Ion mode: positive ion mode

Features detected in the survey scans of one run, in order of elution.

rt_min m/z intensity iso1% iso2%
4.12 989.342 6.5e3 173 -
4.12 995.836 5.3e3 94 -
4.12 786.596 5.3e3 69 -
4.12 853.862 4.7e3 - -
4.12 851.582 4.2e3 - -
4.12 296.117 8.6e3 - -
4.12 848.451 4.3e3 - -
4.13 854.003 4.9e3 - -
4.14 299.108 7.9e3 - -
4.14 810.601 4.6e3 - -
4.15 782.556 5.8e3 - -
4.15 988.646 8.1e3 - -
4.16 812.759 6.8e3 130 -
4.16 813.419 6.8e3 - -
4.16 177.955 5.0e3 - -
4.16 619.559 4.1e3 50 -
4.17 375.234 5.3e3 - -
4.18 368.239 4.3e3 - -
4.19 213.145 4.4e3 - -
4.21 357.136 4.9e3 - -
4.21 471.182 2.3e4 21 -
4.22 272.933 7.8e3 - -
4.22 226.182 4.6e3 - -
4.23 844.429 5.1e3 - -
4.23 266.174 4.9e3 - -
4.23 844.239 4.1e3 - -
4.23 261.110 6.2e3 - -
4.25 177.955 4.5e3 - -
4.26 255.942 1.1e4 - -
4.27 851.786 8.8e3 - -
4.27 929.310 7.1e3 - -
4.28 187.126 2.4e4 11 7
4.28 479.143 1.6e4 20 102
4.28 290.074 7.8e3 - -
4.28 851.876 8.9e3 - -
4.29 202.216 8.3e3 - -
4.33 237.002 5.4e3 - -
4.35 272.933 7.4e3 - -
4.39 177.951 5.2e3 - -
4.39 245.135 4.6e3 - -
4.39 90.526 4.4e3 - -
4.40 246.151 1.6e4 - -
4.41 216.098 5.5e3 - -
4.42 255.942 1.2e4 - -
4.42 177.953 5.5e3 - -
4.43 210.184 4.7e3 - -
4.44 272.933 8.9e3 - -
4.50 126.992 5.6e3 - -
4.51 90.526 4.3e3 - -
4.51 241.977 2.1e4 - -
4.51 316.055 1.7e4 - -
4.51 188.918 1.3e4 - -
4.51 318.878 1.2e4 - -
4.51 151.034 1.1e4 - -
4.51 231.908 1.0e4 - -
4.51 100.111 7.4e3 - -
4.51 273.955 7.1e3 - -
4.52 272.936 9.0e3 - -
4.52 353.143 5.1e3 - -
4.54 181.122 4.4e3 - -
4.56 557.218 7.6e3 36 -
4.56 760.583 6.0e3 - -
4.59 261.110 4.4e3 - -
4.60 255.942 1.2e4 - -
4.60 287.173 1.0e4 17 -
4.61 272.933 9.0e3 - -
4.61 316.247 4.6e3 - -
4.62 255.945 1.2e4 - -
4.62 367.136 7.0e3 - -
4.64 290.945 4.2e3 - -
4.65 250.177 1.2e4 - -
4.66 126.990 5.2e3 - -
4.66 141.958 4.6e3 - -
4.66 282.907 4.2e3 - -
4.66 219.896 4.0e3 - -
4.66 279.092 1.1e4 18 -
4.66 301.074 4.9e3 - -
4.67 90.526 4.3e3 - -
4.67 90.507 4.4e3 - -
4.69 255.942 1.3e4 - -
4.70 271.188 1.3e4 - -
4.71 760.580 6.5e3 - -
4.71 225.195 2.0e4 - -
4.71 255.945 1.3e4 - -
4.73 292.153 2.2e4 15 -
4.75 236.999 5.8e3 - -
4.75 208.943 6.9e3 - -
4.75 237.002 6.0e3 - -
4.75 90.507 4.4e3 - -
4.76 156.041 1.1e4 - -
4.77 760.589 6.5e3 - -
4.77 359.291 4.4e3 - -
4.77 256.958 4.3e3 - -
4.77 176.553 4.2e3 - -
4.78 129.979 4.5e3 - -
4.78 260.166 5.4e3 - -
4.81 158.961 1.2e4 - -
4.84 218.151 6.3e3 - -
4.86 240.232 4.1e3 - -
4.86 365.275 4.4e3 - -
